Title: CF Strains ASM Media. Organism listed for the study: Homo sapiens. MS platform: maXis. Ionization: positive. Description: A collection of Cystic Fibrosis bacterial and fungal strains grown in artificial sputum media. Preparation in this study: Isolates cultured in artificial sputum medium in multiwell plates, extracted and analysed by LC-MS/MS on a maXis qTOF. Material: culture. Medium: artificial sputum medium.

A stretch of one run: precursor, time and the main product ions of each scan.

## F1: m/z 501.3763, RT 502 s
x=46.9560 y=12; x=124.1112 y=22
x=131.8910 y=9; x=133.0991 y=6
x=136.0586 y=10; x=137.1356 y=9
x=145.9991 y=7; x=172.0391 y=9
x=184.0797 y=10; x=223.1912 y=9
x=228.1151 y=11; x=248.9027 y=8
x=305.1585 y=8; x=322.2034 y=10
x=331.2036 y=8; x=353.2201 y=9
x=414.2809 y=7; x=457.2872 y=9
x=459.0956 y=9; x=461.2533 y=7
x=477.2106 y=10; x=501.3774 y=100

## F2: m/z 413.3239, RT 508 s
x=81.0756 y=14; x=109.0990 y=12
x=114.0306 y=12; x=117.9849 y=16
x=125.0029 y=11; x=156.1042 y=15
x=180.0320 y=9; x=184.0744 y=21
x=188.0869 y=9; x=189.0368 y=10
x=193.0923 y=16; x=202.1117 y=13
x=229.8380 y=10; x=264.2728 y=9
x=295.1942 y=11; x=299.3515 y=12
x=319.1945 y=10; x=353.2603 y=9
x=372.1764 y=11; x=375.3315 y=14
x=411.3597 y=15; x=413.3258 y=100

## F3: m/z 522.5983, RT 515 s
x=109.1178 y=13; x=122.0726 y=9
x=163.1563 y=10; x=170.0656 y=9
x=178.1648 y=12; x=184.0755 y=15
x=227.0083 y=8; x=239.0726 y=8
x=264.2726 y=9; x=268.3025 y=9
x=270.3217 y=11; x=301.1671 y=10
x=321.2368 y=10; x=340.3273 y=9
x=349.0553 y=11; x=349.3450 y=9
x=381.1038 y=8; x=394.3290 y=9
x=506.2824 y=10; x=519.3137 y=9
x=520.6509 y=8; x=522.5967 y=100

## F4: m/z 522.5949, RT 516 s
x=85.1032 y=8; x=95.0860 y=10
x=98.1102 y=9; x=135.1175 y=9
x=149.1110 y=7; x=184.0738 y=7
x=191.0702 y=7; x=237.1918 y=7
x=246.1686 y=8; x=271.2601 y=7
x=315.1340 y=8; x=341.2951 y=8
x=341.3091 y=7; x=344.9814 y=7
x=359.1992 y=7; x=383.3541 y=13
x=412.2466 y=7; x=425.3988 y=8
x=475.2658 y=7; x=484.1649 y=8
x=503.3517 y=8; x=522.5956 y=100

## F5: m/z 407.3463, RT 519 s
x=85.0996 y=12; x=96.0870 y=10
x=125.0022 y=12; x=131.0884 y=16
x=144.1314 y=11; x=176.0616 y=11
x=184.0764 y=100; x=184.1043 y=14
x=184.9867 y=10; x=185.0843 y=12
x=201.0069 y=15; x=202.1147 y=9
x=207.1763 y=10; x=264.2708 y=43
x=265.2721 y=19; x=271.2506 y=11
x=285.2624 y=10; x=368.3899 y=14
x=373.2244 y=10; x=390.4385 y=11
x=404.2909 y=10; x=407.3430 y=56

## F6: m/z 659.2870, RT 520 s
x=148.1225 y=8; x=156.0770 y=8
x=157.1242 y=8; x=178.9269 y=7
x=186.0724 y=6; x=186.0941 y=7
x=204.0863 y=7; x=209.8456 y=7
x=230.9364 y=7; x=233.1772 y=6
x=378.0555 y=7; x=389.2452 y=6
x=394.0879 y=6; x=399.6796 y=6
x=496.2107 y=7; x=581.2445 y=7
x=582.2466 y=17; x=583.2556 y=12
x=619.5203 y=7; x=639.3311 y=11
x=640.3038 y=7; x=659.2853 y=100

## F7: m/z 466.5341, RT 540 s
x=83.0853 y=10; x=95.0879 y=13
x=102.0895 y=9; x=124.0747 y=10
x=125.0664 y=9; x=133.1009 y=13
x=153.0789 y=12; x=155.0379 y=10
x=163.0112 y=10; x=163.1102 y=10
x=175.0420 y=10; x=182.0941 y=9
x=184.0737 y=12; x=186.9816 y=9
x=199.0586 y=22; x=233.1556 y=11
x=311.2957 y=14; x=325.2746 y=10
x=353.2301 y=17; x=369.3485 y=13
x=378.1825 y=13; x=466.5333 y=100

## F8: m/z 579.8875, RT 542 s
x=87.0442 y=15; x=128.1192 y=18
x=184.0742 y=60; x=184.1033 y=13
x=200.1200 y=19; x=203.1263 y=23
x=208.0036 y=15; x=261.1639 y=21
x=264.2634 y=20; x=283.1071 y=14
x=316.2110 y=15; x=327.2889 y=14
x=328.3434 y=15; x=368.3499 y=100
x=369.3556 y=18; x=396.1222 y=14
x=397.3688 y=44; x=546.5130 y=17
x=562.4290 y=14; x=563.4081 y=13
x=563.4411 y=13; x=564.3734 y=15

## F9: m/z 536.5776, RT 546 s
x=95.0862 y=10; x=107.0472 y=11
x=162.9101 y=12; x=176.9966 y=12
x=197.9959 y=9; x=264.2640 y=9
x=268.9802 y=9; x=269.1171 y=12
x=282.2775 y=23; x=284.2942 y=14
x=288.0087 y=10; x=299.3037 y=10
x=311.3036 y=8; x=339.0963 y=10
x=362.1792 y=9; x=363.1930 y=15
x=394.2343 y=10; x=397.3687 y=15
x=419.2474 y=10; x=496.2967 y=23
x=522.5309 y=10; x=536.5766 y=100

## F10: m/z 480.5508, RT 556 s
x=100.1091 y=9; x=137.0610 y=8
x=140.8145 y=10; x=141.1472 y=11
x=184.8895 y=8; x=185.0787 y=9
x=194.0550 y=7; x=198.1078 y=10
x=198.1581 y=15; x=211.9734 y=8
x=226.2601 y=9; x=249.1439 y=12
x=256.1549 y=11; x=256.2645 y=8
x=257.2664 y=8; x=282.3123 y=8
x=400.3080 y=8; x=440.3080 y=9
x=454.3159 y=10; x=478.3136 y=8
x=478.3527 y=9; x=480.5486 y=100

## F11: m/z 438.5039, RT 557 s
x=143.0189 y=10; x=178.0690 y=10
x=183.0666 y=13; x=184.0739 y=8
x=186.1780 y=10; x=186.2269 y=10
x=207.2219 y=9; x=242.2484 y=11
x=252.2027 y=10; x=263.1403 y=9
x=277.1620 y=10; x=295.2010 y=7
x=310.2692 y=7; x=326.2999 y=10
x=341.2185 y=12; x=350.2256 y=11
x=353.3799 y=11; x=354.3184 y=9
x=422.3581 y=11; x=422.4316 y=7
x=436.9810 y=10; x=438.5026 y=100

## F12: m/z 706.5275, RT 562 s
x=107.0390 y=7; x=117.0922 y=22
x=119.1041 y=8; x=126.0557 y=8
x=142.1244 y=8; x=166.1278 y=9
x=175.1344 y=20; x=176.1541 y=7
x=184.0750 y=100; x=185.0768 y=13
x=186.0754 y=10; x=187.0854 y=7
x=204.1491 y=11; x=219.1323 y=8
x=233.1737 y=9; x=262.1970 y=8
x=284.0017 y=7; x=565.5497 y=8
x=566.5803 y=8; x=605.5510 y=10
x=704.5819 y=11; x=706.5302 y=16

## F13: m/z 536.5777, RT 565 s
x=117.9568 y=6; x=133.0919 y=5
x=149.0795 y=5; x=175.1500 y=5
x=184.0739 y=5; x=264.2798 y=7
x=270.3188 y=5; x=282.2821 y=10
x=283.2565 y=5; x=283.2826 y=11
x=284.2933 y=22; x=311.2925 y=5
x=316.0417 y=5; x=340.3599 y=5
x=347.8081 y=6; x=366.3703 y=6
x=397.3784 y=20; x=494.5381 y=5
x=495.2589 y=6; x=503.2537 y=5
x=503.2983 y=6; x=536.5750 y=100

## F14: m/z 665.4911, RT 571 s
x=117.0905 y=27; x=123.1157 y=15
x=163.0925 y=26; x=210.9989 y=15
x=229.1484 y=16; x=264.2655 y=97
x=265.2754 y=17; x=283.2579 y=15
x=283.2851 y=18; x=287.3272 y=16
x=396.2808 y=15; x=409.2534 y=15
x=413.2729 y=18; x=442.3829 y=16
x=480.3192 y=15; x=550.3820 y=15
x=554.2501 y=22; x=618.6127 y=15
x=628.5923 y=15; x=662.7547 y=21
x=663.7683 y=16; x=665.4947 y=100

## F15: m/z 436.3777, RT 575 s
x=65.9495 y=87; x=94.0653 y=85
x=124.1190 y=66; x=132.1054 y=78
x=161.1285 y=100; x=174.1517 y=69
x=181.9199 y=84; x=186.1102 y=82
x=186.1943 y=92; x=212.9930 y=66
x=237.1367 y=65; x=240.0998 y=92
x=242.2546 y=77; x=247.1707 y=76
x=264.2151 y=89; x=269.0449 y=66
x=277.9402 y=77; x=303.2989 y=77
x=330.3097 y=66; x=395.3158 y=70
x=404.2505 y=78; x=418.4006 y=69

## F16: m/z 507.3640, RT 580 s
x=88.0812 y=26; x=132.0756 y=23
x=132.0976 y=22; x=199.1469 y=26
x=211.0769 y=27; x=253.1000 y=27
x=256.2607 y=40; x=284.2992 y=40
x=286.3374 y=26; x=287.3171 y=22
x=304.1199 y=25; x=307.0353 y=23
x=324.1358 y=25; x=324.3183 y=25
x=328.2249 y=23; x=330.3097 y=23
x=337.3337 y=25; x=438.2659 y=26
x=449.1988 y=25; x=458.2259 y=26
x=492.5993 y=25; x=507.3620 y=100

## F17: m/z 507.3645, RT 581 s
x=86.1000 y=46; x=94.0770 y=39
x=105.0716 y=34; x=131.8610 y=31
x=158.1350 y=36; x=173.1721 y=37
x=174.1492 y=33; x=174.9502 y=35
x=195.1030 y=34; x=195.1308 y=40
x=239.1491 y=34; x=251.1369 y=32
x=252.2691 y=65; x=255.1186 y=32
x=256.2673 y=100; x=257.2662 y=36
x=292.1659 y=31; x=299.2415 y=35
x=367.0784 y=32; x=430.2548 y=32
x=505.2808 y=37; x=507.3684 y=85

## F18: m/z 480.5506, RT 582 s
x=118.0671 y=6; x=121.0666 y=7
x=140.0723 y=6; x=166.1276 y=7
x=228.2768 y=6; x=231.2598 y=7
x=240.2780 y=7; x=251.1181 y=6
x=254.2875 y=6; x=275.1275 y=6
x=307.1889 y=8; x=309.0207 y=7
x=310.3500 y=6; x=322.1422 y=7
x=331.9305 y=7; x=338.3388 y=6
x=341.2996 y=8; x=353.4063 y=6
x=367.2538 y=6; x=450.1687 y=7
x=478.2221 y=6; x=480.5515 y=100

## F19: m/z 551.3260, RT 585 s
x=91.0554 y=7; x=93.9190 y=7
x=125.1044 y=8; x=133.0851 y=6
x=184.0821 y=7; x=197.0739 y=6
x=207.1448 y=8; x=247.2461 y=7
x=264.2715 y=17; x=265.2699 y=6
x=282.2808 y=7; x=312.3212 y=7
x=314.3339 y=7; x=338.3023 y=6
x=339.2389 y=7; x=351.3429 y=7
x=371.9506 y=7; x=411.3763 y=9
x=492.5425 y=6; x=496.3217 y=6
x=515.3890 y=7; x=551.3271 y=100

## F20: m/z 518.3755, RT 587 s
x=125.0799 y=10; x=147.1202 y=9
x=148.1201 y=8; x=149.0263 y=8
x=184.0713 y=8; x=243.1715 y=7
x=249.0753 y=9; x=270.3167 y=11
x=305.1312 y=62; x=361.1935 y=100
x=362.1998 y=33; x=374.3543 y=8
x=417.2564 y=50; x=417.3161 y=7
x=418.2593 y=16; x=419.2723 y=8
x=447.2885 y=10; x=473.3158 y=17
x=474.3232 y=27; x=475.3487 y=8
x=477.3444 y=13; x=515.2084 y=7

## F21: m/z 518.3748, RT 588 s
x=124.0888 y=13; x=132.1034 y=11
x=141.0928 y=10; x=161.1415 y=12
x=179.0519 y=12; x=191.1445 y=12
x=234.2256 y=13; x=249.0706 y=22
x=250.0692 y=14; x=279.2178 y=12
x=305.1305 y=32; x=306.1320 y=21
x=308.1092 y=14; x=348.0566 y=10
x=361.1938 y=100; x=362.1957 y=36
x=417.2556 y=47; x=418.2585 y=12
x=473.3208 y=16; x=512.9052 y=11
x=516.3588 y=13; x=516.5446 y=12

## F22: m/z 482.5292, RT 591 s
x=115.0369 y=10; x=145.1042 y=12
x=189.1353 y=10; x=198.1844 y=17
x=226.2151 y=9; x=226.2480 y=9
x=227.2627 y=11; x=242.2877 y=10
x=254.2846 y=16; x=270.3182 y=10
x=282.3154 y=11; x=283.2614 y=11
x=287.1791 y=10; x=308.0743 y=11
x=309.1848 y=10; x=328.8952 y=12
x=395.7114 y=11; x=436.4827 y=12
x=464.5145 y=13; x=480.3621 y=9
x=480.5486 y=100; x=482.5313 y=59

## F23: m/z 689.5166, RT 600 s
x=109.0990 y=12; x=115.0752 y=11
x=145.9962 y=12; x=184.0745 y=32
x=249.2562 y=13; x=253.2644 y=12
x=264.2765 y=16; x=344.2360 y=14
x=347.1003 y=14; x=375.0696 y=11
x=387.2239 y=12; x=415.2270 y=14
x=423.2777 y=14; x=435.3079 y=13
x=510.6024 y=12; x=551.4970 y=15
x=552.5292 y=11; x=651.4882 y=15
x=673.5035 y=12; x=680.3615 y=20
x=686.4324 y=31; x=689.5154 y=100

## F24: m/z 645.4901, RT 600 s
x=65.0245 y=10; x=97.1048 y=12
x=157.1248 y=10; x=177.1656 y=10
x=252.2667 y=17; x=262.2511 y=13
x=290.0968 y=11; x=292.2982 y=11
x=365.1194 y=16; x=376.2601 y=9
x=383.3338 y=11; x=386.1411 y=11
x=399.2303 y=11; x=474.9929 y=11
x=487.2973 y=11; x=523.6025 y=11
x=532.4135 y=9; x=579.5698 y=11
x=599.5999 y=10; x=641.9191 y=9
x=642.6229 y=11; x=645.4902 y=100

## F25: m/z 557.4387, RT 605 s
x=88.0495 y=12; x=98.1024 y=10
x=118.0864 y=9; x=125.0998 y=10
x=138.1007 y=10; x=255.2773 y=12
x=282.2885 y=11; x=300.8011 y=10
x=387.2787 y=13; x=388.2181 y=10
x=402.2108 y=9; x=447.9821 y=11
x=457.3016 y=11; x=488.2237 y=9
x=489.1113 y=8; x=491.3604 y=9
x=505.2043 y=9; x=515.3167 y=12
x=517.3443 y=10; x=518.4028 y=8
x=518.4888 y=9; x=557.4355 y=100

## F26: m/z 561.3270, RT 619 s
x=95.0880 y=13; x=140.1428 y=13
x=220.1776 y=12; x=266.7187 y=17
x=276.9899 y=14; x=281.2941 y=19
x=282.2796 y=76; x=284.2960 y=15
x=299.3058 y=13; x=309.3272 y=13
x=310.3102 y=100; x=319.2300 y=14
x=327.3318 y=26; x=331.0217 y=12
x=421.2475 y=12; x=471.3606 y=13
x=493.4202 y=13; x=515.3062 y=18
x=522.5568 y=38; x=559.3832 y=52
x=559.5206 y=71; x=561.3246 y=68

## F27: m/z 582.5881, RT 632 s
x=123.1157 y=17; x=174.1543 y=16
x=181.1192 y=15; x=184.0388 y=16
x=253.2663 y=17; x=270.3083 y=15
x=281.2971 y=29; x=282.1589 y=18
x=282.2806 y=98; x=283.2825 y=33
x=285.2944 y=16; x=299.3044 y=100
x=299.3618 y=18; x=300.3046 y=15
x=311.3153 y=17; x=334.2848 y=18
x=343.2484 y=16; x=470.2522 y=16
x=537.5336 y=19; x=538.5312 y=16
x=552.3563 y=17; x=580.3741 y=16

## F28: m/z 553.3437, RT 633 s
x=187.1073 y=10; x=211.2016 y=11
x=217.1154 y=12; x=266.2845 y=18
x=282.3223 y=13; x=297.2922 y=11
x=299.3145 y=11; x=309.1645 y=13
x=336.3422 y=11; x=370.8478 y=14
x=385.1566 y=10; x=439.0663 y=11
x=441.2147 y=25; x=442.2200 y=14
x=497.2783 y=100; x=497.5542 y=13
x=498.2839 y=30; x=499.2778 y=17
x=538.2928 y=16; x=550.6273 y=45
x=551.4938 y=11; x=551.6350 y=21

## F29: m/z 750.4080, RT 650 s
x=87.0433 y=10; x=99.0874 y=10
x=184.0749 y=20; x=184.0983 y=10
x=185.0732 y=10; x=211.2042 y=10
x=213.1093 y=10; x=330.8413 y=10
x=438.3204 y=9; x=449.2666 y=8
x=530.7595 y=12; x=563.5271 y=8
x=631.5618 y=8; x=656.5879 y=9
x=677.3479 y=8; x=709.0831 y=8
x=709.3790 y=100; x=710.3828 y=56
x=711.3759 y=56; x=712.3852 y=28
x=747.4947 y=8; x=748.5541 y=10

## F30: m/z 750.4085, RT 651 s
x=101.0721 y=10; x=175.1346 y=7
x=184.0735 y=22; x=233.1745 y=8
x=373.2824 y=7; x=389.8656 y=7
x=522.8260 y=7; x=586.3816 y=7
x=605.5670 y=10; x=607.5480 y=7
x=608.5466 y=8; x=634.5934 y=8
x=681.2602 y=7; x=709.3822 y=100
x=709.4957 y=12; x=710.3869 y=25
x=711.3841 y=53; x=712.3904 y=18
x=713.3775 y=7; x=747.4865 y=7
x=748.4894 y=10; x=750.3984 y=10

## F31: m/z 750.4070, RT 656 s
x=107.0882 y=4; x=117.0906 y=4
x=178.1249 y=4; x=184.0723 y=14
x=198.0545 y=4; x=255.1631 y=4
x=287.1051 y=4; x=411.1665 y=4
x=464.2071 y=4; x=575.4970 y=4
x=591.5378 y=3; x=605.5529 y=6
x=606.5468 y=4; x=637.2092 y=4
x=696.5356 y=4; x=697.7166 y=4
x=709.3819 y=100; x=710.3840 y=52
x=710.4587 y=4; x=711.3813 y=39
x=712.3810 y=18; x=748.4911 y=5

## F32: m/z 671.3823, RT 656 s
x=87.0489 y=13; x=135.1130 y=14
x=157.1218 y=12; x=165.9278 y=9
x=188.1034 y=13; x=194.1214 y=11
x=218.9201 y=9; x=237.1675 y=10
x=264.2703 y=12; x=283.2711 y=14
x=332.0898 y=9; x=333.2065 y=13
x=340.2830 y=11; x=429.3195 y=9
x=509.5389 y=12; x=573.4991 y=10
x=606.9141 y=9; x=656.5980 y=10
x=668.4169 y=10; x=668.5645 y=10
x=668.6453 y=15; x=671.3810 y=100

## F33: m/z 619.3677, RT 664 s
x=94.0676 y=26; x=107.0884 y=30
x=167.9958 y=26; x=204.9908 y=26
x=251.2604 y=24; x=258.2753 y=27
x=264.2675 y=44; x=311.3003 y=24
x=321.2479 y=25; x=387.2524 y=23
x=477.9969 y=29; x=516.3289 y=28
x=528.5143 y=29; x=534.6005 y=24
x=539.9998 y=23; x=601.6331 y=25
x=616.4778 y=25; x=616.5706 y=44
x=617.4047 y=23; x=617.4642 y=24
x=617.5071 y=23; x=619.3721 y=100

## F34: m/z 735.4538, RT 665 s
x=104.1129 y=9; x=119.0912 y=10
x=125.0002 y=13; x=131.0387 y=9
x=157.1247 y=9; x=164.0095 y=9
x=184.0259 y=10; x=184.0733 y=100
x=185.0845 y=12; x=191.0077 y=9
x=245.7330 y=9; x=265.2705 y=11
x=454.3168 y=10; x=480.5169 y=15
x=492.8923 y=9; x=556.5006 y=9
x=611.8965 y=11; x=619.5208 y=13
x=668.5891 y=9; x=672.6241 y=10
x=695.4681 y=24; x=735.4565 y=42

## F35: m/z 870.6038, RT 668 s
x=87.0453 y=44; x=88.0487 y=29
x=117.0927 y=58; x=175.1315 y=70
x=186.1265 y=27; x=200.1252 y=98
x=203.1285 y=49; x=203.1756 y=30
x=215.1481 y=29; x=229.1472 y=100
x=258.1600 y=34; x=261.1665 y=35
x=262.1696 y=28; x=296.1956 y=32
x=403.7696 y=32; x=644.3892 y=29
x=649.4401 y=30; x=783.5526 y=38
x=810.6323 y=28; x=868.5613 y=33
x=868.6866 y=60; x=870.6157 y=52

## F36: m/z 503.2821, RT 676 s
x=133.0919 y=12; x=204.1629 y=9
x=208.9022 y=15; x=226.0387 y=14
x=240.2720 y=23; x=242.2795 y=11
x=244.0463 y=12; x=268.2995 y=13
x=284.1319 y=13; x=284.3095 y=9
x=301.2945 y=11; x=302.9668 y=14
x=311.2926 y=10; x=341.1966 y=11
x=400.1168 y=11; x=457.2766 y=42
x=458.2942 y=13; x=465.3944 y=10
x=500.5197 y=11; x=501.3677 y=12
x=501.5207 y=24; x=503.2805 y=100

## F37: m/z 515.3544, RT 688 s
x=154.8772 y=9; x=243.2859 y=11
x=245.1373 y=10; x=254.2872 y=13
x=256.3009 y=10; x=257.2705 y=14
x=262.0096 y=10; x=262.2478 y=15
x=283.2672 y=13; x=284.2686 y=12
x=303.8703 y=14; x=312.7249 y=12
x=341.3726 y=14; x=413.2718 y=10
x=431.3479 y=10; x=471.8009 y=12
x=475.4044 y=15; x=494.3169 y=12
x=512.5137 y=12; x=513.4161 y=15
x=513.5095 y=10; x=515.3537 y=100

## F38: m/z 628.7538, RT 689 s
x=175.1335 y=62; x=186.1180 y=70
x=197.1096 y=58; x=206.0870 y=76
x=234.1885 y=73; x=283.2741 y=67
x=316.1682 y=66; x=344.9255 y=67
x=350.3291 y=67; x=355.0665 y=60
x=437.2794 y=100; x=478.9514 y=57
x=487.3184 y=59; x=496.2643 y=91
x=505.3329 y=78; x=507.1980 y=62
x=608.3931 y=58; x=609.2899 y=64
x=622.4463 y=60; x=623.9946 y=59
x=625.2813 y=63; x=626.0172 y=58

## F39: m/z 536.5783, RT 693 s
x=83.0836 y=3; x=88.0775 y=3
x=90.9833 y=4; x=109.0824 y=3
x=114.1177 y=3; x=158.9584 y=3
x=207.0989 y=3; x=262.2549 y=3
x=264.2676 y=9; x=267.2645 y=3
x=280.8710 y=4; x=281.0491 y=5
x=281.2962 y=7; x=282.2765 y=21
x=282.3488 y=3; x=283.2827 y=5
x=284.2931 y=10; x=285.3037 y=3
x=363.7874 y=4; x=522.3300 y=4
x=533.5381 y=4; x=536.5790 y=100

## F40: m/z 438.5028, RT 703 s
x=82.9514 y=21; x=97.0657 y=12
x=107.0862 y=15; x=123.0430 y=12
x=130.9929 y=9; x=131.0748 y=10
x=176.0713 y=20; x=186.2216 y=12
x=225.1581 y=13; x=242.2858 y=14
x=335.3472 y=16; x=347.2377 y=10
x=347.2859 y=7; x=365.1920 y=6
x=380.3976 y=16; x=393.3308 y=11
x=394.9093 y=10; x=399.2308 y=7
x=422.4320 y=10; x=436.3583 y=11
x=436.3999 y=11; x=438.5060 y=100

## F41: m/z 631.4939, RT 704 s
x=153.1309 y=9; x=240.0662 y=11
x=250.2620 y=9; x=319.2214 y=19
x=362.1806 y=9; x=363.1322 y=9
x=418.2513 y=26; x=419.3164 y=11
x=473.6859 y=8; x=474.3142 y=73
x=475.3207 y=21; x=475.3825 y=9
x=476.3208 y=14; x=530.3755 y=100
x=531.3851 y=35; x=532.3727 y=17
x=585.5284 y=9; x=586.4372 y=69
x=587.4402 y=16; x=588.4437 y=9
x=629.5887 y=14; x=631.4910 y=70

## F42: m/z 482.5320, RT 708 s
x=139.0771 y=13; x=187.0016 y=12
x=193.1153 y=14; x=206.1283 y=13
x=227.2537 y=20; x=228.2481 y=11
x=230.2413 y=12; x=240.1934 y=12
x=254.2895 y=24; x=256.2576 y=12
x=256.3027 y=18; x=258.2798 y=11
x=283.3329 y=11; x=286.3133 y=11
x=307.2005 y=17; x=361.9413 y=11
x=416.4167 y=10; x=464.5310 y=18
x=465.5387 y=14; x=479.3330 y=11
x=480.5479 y=100; x=482.5360 y=73

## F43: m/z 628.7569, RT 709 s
x=200.1280 y=23; x=239.0918 y=15
x=258.1608 y=17; x=260.9534 y=15
x=281.2921 y=19; x=291.2097 y=16
x=319.2237 y=32; x=377.2728 y=17
x=399.2442 y=18; x=400.2656 y=24
x=418.2476 y=17; x=447.2902 y=15
x=474.3499 y=17; x=530.3704 y=35
x=586.4385 y=100; x=591.4937 y=19
x=608.4943 y=19; x=626.3228 y=19
x=626.5312 y=15; x=626.5934 y=17
x=626.9268 y=22; x=628.7498 y=21

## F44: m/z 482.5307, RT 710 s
x=140.9657 y=11; x=188.9883 y=10
x=200.2065 y=11; x=227.2603 y=8
x=228.1392 y=11; x=228.2383 y=11
x=228.2818 y=14; x=254.2861 y=25
x=255.2495 y=11; x=255.2908 y=8
x=258.2809 y=18; x=268.2997 y=7
x=273.1928 y=8; x=282.3197 y=8
x=286.3066 y=11; x=301.0780 y=8
x=312.2903 y=9; x=338.2884 y=10
x=408.4472 y=8; x=464.5337 y=8
x=480.5471 y=100; x=482.5324 y=42

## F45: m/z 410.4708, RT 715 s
x=72.9764 y=10; x=80.9537 y=10
x=100.9817 y=12; x=102.0933 y=11
x=140.9625 y=11; x=158.1519 y=8
x=218.1964 y=10; x=240.9222 y=11
x=245.1522 y=8; x=264.8578 y=9
x=277.1777 y=7; x=279.1570 y=9
x=285.7986 y=13; x=308.3280 y=7
x=332.1320 y=8; x=353.1770 y=9
x=359.9898 y=8; x=369.2054 y=8
x=389.7341 y=8; x=391.8483 y=9
x=408.3190 y=10; x=410.4695 y=100

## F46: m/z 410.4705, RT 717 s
x=107.9643 y=12; x=124.1258 y=8
x=135.1200 y=13; x=158.1900 y=10
x=159.1641 y=10; x=159.1967 y=10
x=175.0370 y=9; x=179.1451 y=12
x=183.9931 y=9; x=186.2145 y=8
x=214.2105 y=10; x=242.3012 y=8
x=245.2932 y=8; x=258.2780 y=8
x=343.1272 y=8; x=345.2440 y=10
x=355.1985 y=10; x=367.1776 y=7
x=392.3418 y=9; x=408.3257 y=9
x=408.4141 y=9; x=410.4734 y=100

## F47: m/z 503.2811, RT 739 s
x=121.0663 y=11; x=150.9980 y=10
x=152.0036 y=10; x=195.1138 y=11
x=213.2279 y=9; x=259.0929 y=9
x=307.1187 y=11; x=311.1870 y=9
x=367.3332 y=8; x=385.2195 y=9
x=399.2366 y=12; x=443.3195 y=9
x=457.2660 y=9; x=457.2955 y=17
x=458.2899 y=7; x=459.2644 y=9
x=485.6879 y=12; x=500.5234 y=26
x=501.3331 y=8; x=501.3797 y=10
x=501.4173 y=8; x=503.2830 y=100

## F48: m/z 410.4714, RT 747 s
x=97.0655 y=11; x=115.0751 y=10
x=122.0723 y=12; x=136.1267 y=13
x=165.0146 y=8; x=165.1678 y=9
x=177.1231 y=9; x=180.1781 y=8
x=205.0469 y=9; x=206.8898 y=10
x=214.2450 y=10; x=215.2616 y=10
x=233.1191 y=9; x=242.2728 y=9
x=249.0585 y=8; x=249.1244 y=10
x=270.1184 y=9; x=346.2227 y=8
x=353.1216 y=13; x=373.9497 y=8
x=383.1582 y=13; x=410.4711 y=100

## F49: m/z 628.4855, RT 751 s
x=115.0749 y=7; x=161.1356 y=7
x=232.1091 y=9; x=233.1733 y=7
x=239.0837 y=7; x=284.2582 y=7
x=296.9753 y=6; x=311.2949 y=6
x=329.1536 y=7; x=341.8713 y=7
x=433.2188 y=6; x=528.3329 y=6
x=560.4986 y=100; x=560.5615 y=10
x=561.5006 y=38; x=562.3527 y=6
x=562.4991 y=10; x=581.4838 y=7
x=611.6170 y=6; x=625.3152 y=7
x=625.4562 y=6; x=626.4938 y=6

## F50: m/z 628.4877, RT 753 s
x=87.0450 y=4; x=148.0230 y=5
x=173.1561 y=5; x=206.0644 y=5
x=236.9926 y=4; x=256.2402 y=5
x=286.3136 y=5; x=325.3139 y=4
x=499.9764 y=4; x=557.9715 y=5
x=560.1382 y=6; x=560.4992 y=100
x=560.9194 y=4; x=561.5057 y=47
x=561.5920 y=7; x=561.7955 y=4
x=562.0829 y=4; x=562.5045 y=11
x=575.4991 y=4; x=625.2470 y=4
x=626.5719 y=5; x=626.6744 y=6

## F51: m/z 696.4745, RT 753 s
x=146.9825 y=10; x=158.0173 y=8
x=163.0010 y=6; x=184.0709 y=10
x=186.1182 y=9; x=197.1181 y=10
x=215.0896 y=8; x=311.2925 y=7
x=311.3307 y=6; x=332.9265 y=8
x=435.4112 y=8; x=481.2383 y=6
x=519.0905 y=8; x=560.5025 y=100
x=560.5836 y=7; x=561.5085 y=34
x=563.5023 y=10; x=616.0114 y=7
x=648.4065 y=7; x=692.4588 y=8
x=694.6235 y=17; x=694.7099 y=8

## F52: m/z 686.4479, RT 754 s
x=147.0022 y=7; x=280.2687 y=7
x=317.2095 y=10; x=319.0388 y=7
x=319.2182 y=7; x=338.2038 y=7
x=411.3281 y=11; x=425.1659 y=9
x=429.2499 y=8; x=502.0378 y=8
x=557.9214 y=9; x=559.3121 y=7
x=560.5023 y=100; x=561.5075 y=49
x=596.4266 y=7; x=617.5237 y=7
x=639.0125 y=7; x=641.4872 y=7
x=643.4421 y=8; x=671.6901 y=9
x=683.5572 y=10; x=683.6436 y=7

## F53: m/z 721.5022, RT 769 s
x=87.0484 y=10; x=108.0794 y=11
x=127.0029 y=11; x=176.0632 y=9
x=203.1249 y=11; x=417.2513 y=10
x=472.9265 y=12; x=495.2570 y=15
x=551.3287 y=16; x=552.3192 y=17
x=588.5699 y=10; x=605.5376 y=11
x=607.3844 y=39; x=609.4091 y=10
x=636.4434 y=9; x=663.4413 y=19
x=664.4661 y=19; x=666.4659 y=10
x=685.4352 y=100; x=686.4315 y=14
x=717.7867 y=13; x=719.5239 y=10

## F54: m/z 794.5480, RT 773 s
x=86.0997 y=9; x=130.0977 y=24
x=130.1606 y=38; x=131.1647 y=9
x=132.1059 y=20; x=133.0782 y=9
x=133.1070 y=9; x=136.1154 y=9
x=454.7732 y=10; x=460.9449 y=9
x=495.2653 y=17; x=551.3300 y=39
x=552.3311 y=26; x=553.3323 y=12
x=560.5070 y=9; x=607.3204 y=9
x=607.3916 y=81; x=607.4636 y=9
x=608.4033 y=48; x=663.4567 y=100
x=664.4581 y=38; x=665.4572 y=15

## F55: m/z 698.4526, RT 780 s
x=87.0472 y=94; x=125.0577 y=62
x=203.1276 y=56; x=215.1571 y=73
x=223.2115 y=66; x=286.1695 y=66
x=287.1893 y=76; x=341.1931 y=70
x=387.2203 y=55; x=551.3435 y=55
x=551.9785 y=51; x=561.5045 y=56
x=580.4129 y=70; x=631.4019 y=58
x=638.0626 y=60; x=650.4289 y=59
x=664.4653 y=65; x=694.6194 y=77
x=695.5078 y=75; x=695.6224 y=71
x=696.6570 y=49; x=698.4491 y=100

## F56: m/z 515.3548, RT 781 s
x=117.1161 y=10; x=198.9894 y=11
x=212.1029 y=9; x=249.7930 y=10
x=256.2604 y=13; x=284.2619 y=10
x=289.7916 y=10; x=336.8024 y=9
x=337.8224 y=11; x=382.7923 y=10
x=415.8057 y=12; x=426.7972 y=9
x=427.2696 y=10; x=444.8083 y=12
x=467.4063 y=12; x=469.3136 y=9
x=469.3477 y=12; x=473.2823 y=10
x=512.5059 y=18; x=513.3361 y=14
x=513.5165 y=9; x=515.3530 y=100

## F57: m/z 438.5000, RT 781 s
x=96.8755 y=5; x=168.1702 y=9
x=186.0421 y=9; x=187.2098 y=15
x=212.2361 y=11; x=214.2623 y=6
x=223.2822 y=11; x=225.8888 y=9
x=242.2479 y=7; x=242.2820 y=8
x=264.0984 y=9; x=271.3251 y=10
x=299.1858 y=13; x=342.1511 y=8
x=354.9803 y=8; x=406.4589 y=10
x=416.2151 y=8; x=416.9414 y=8
x=436.2781 y=7; x=436.3695 y=8
x=436.4899 y=12; x=438.4995 y=100

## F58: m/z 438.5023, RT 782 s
x=63.0141 y=11; x=107.9639 y=6
x=156.1379 y=11; x=158.0270 y=8
x=164.9250 y=9; x=176.0689 y=8
x=178.0686 y=8; x=184.8725 y=10
x=214.2127 y=12; x=233.7809 y=4
x=240.1423 y=6; x=265.1750 y=7
x=282.3045 y=6; x=284.3060 y=9
x=303.2496 y=6; x=328.3069 y=7
x=332.1177 y=6; x=372.1601 y=4
x=381.3932 y=7; x=436.3401 y=5
x=436.3983 y=8; x=438.5031 y=100

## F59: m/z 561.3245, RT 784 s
x=135.0134 y=17; x=218.9277 y=18
x=227.9490 y=15; x=256.2338 y=13
x=281.2938 y=14; x=283.3144 y=16
x=285.3019 y=13; x=324.8873 y=12
x=407.7707 y=13; x=420.8718 y=19
x=445.2425 y=12; x=465.9423 y=12
x=490.0167 y=14; x=513.3815 y=12
x=515.3122 y=35; x=516.3212 y=29
x=517.3481 y=14; x=533.1744 y=16
x=548.5686 y=14; x=559.3793 y=99
x=559.5154 y=52; x=561.3246 y=100

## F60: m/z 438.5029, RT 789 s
x=90.9036 y=8; x=132.9886 y=7
x=176.0692 y=5; x=182.8056 y=6
x=184.8918 y=13; x=186.2186 y=4
x=207.0472 y=5; x=212.2422 y=5
x=214.2538 y=7; x=242.2823 y=8
x=244.2945 y=5; x=266.1929 y=5
x=270.0042 y=6; x=290.7097 y=7
x=297.2981 y=7; x=312.3242 y=5
x=336.1735 y=4; x=364.8078 y=8
x=372.1761 y=6; x=434.2217 y=7
x=435.1791 y=5; x=438.5027 y=100

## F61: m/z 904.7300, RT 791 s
x=80.9485 y=14; x=204.1231 y=14
x=206.1359 y=16; x=226.9588 y=17
x=237.1643 y=15; x=240.2354 y=26
x=242.1247 y=14; x=242.2845 y=100
x=243.2865 y=18; x=363.9278 y=13
x=378.8055 y=15; x=426.8392 y=14
x=596.8530 y=17; x=607.3960 y=14
x=627.5393 y=24; x=663.4531 y=57
x=664.4580 y=19; x=711.7051 y=17
x=771.6150 y=18; x=777.5955 y=14
x=782.5496 y=16; x=839.6578 y=17

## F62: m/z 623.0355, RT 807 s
x=123.0143 y=35; x=168.0082 y=35
x=192.9432 y=33; x=207.8863 y=36
x=245.9411 y=36; x=274.9328 y=36
x=289.9533 y=41; x=332.9560 y=37
x=373.9810 y=35; x=393.9688 y=34
x=397.1084 y=40; x=405.1064 y=32
x=413.9697 y=53; x=415.9770 y=43
x=431.7073 y=47; x=477.9918 y=33
x=483.7190 y=40; x=510.6745 y=32
x=540.0031 y=99; x=558.0186 y=66
x=586.2361 y=35; x=623.0377 y=100

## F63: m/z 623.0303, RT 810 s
x=149.9569 y=26; x=191.9504 y=31
x=207.9608 y=27; x=208.0124 y=37
x=211.2213 y=25; x=216.0997 y=25
x=231.0450 y=46; x=254.9185 y=30
x=353.9502 y=29; x=373.9617 y=34
x=378.9099 y=27; x=393.9691 y=94
x=413.9792 y=45; x=415.9712 y=50
x=455.9843 y=38; x=475.7990 y=34
x=477.9932 y=42; x=510.9349 y=28
x=517.9955 y=32; x=540.0090 y=75
x=558.0195 y=53; x=623.0347 y=100
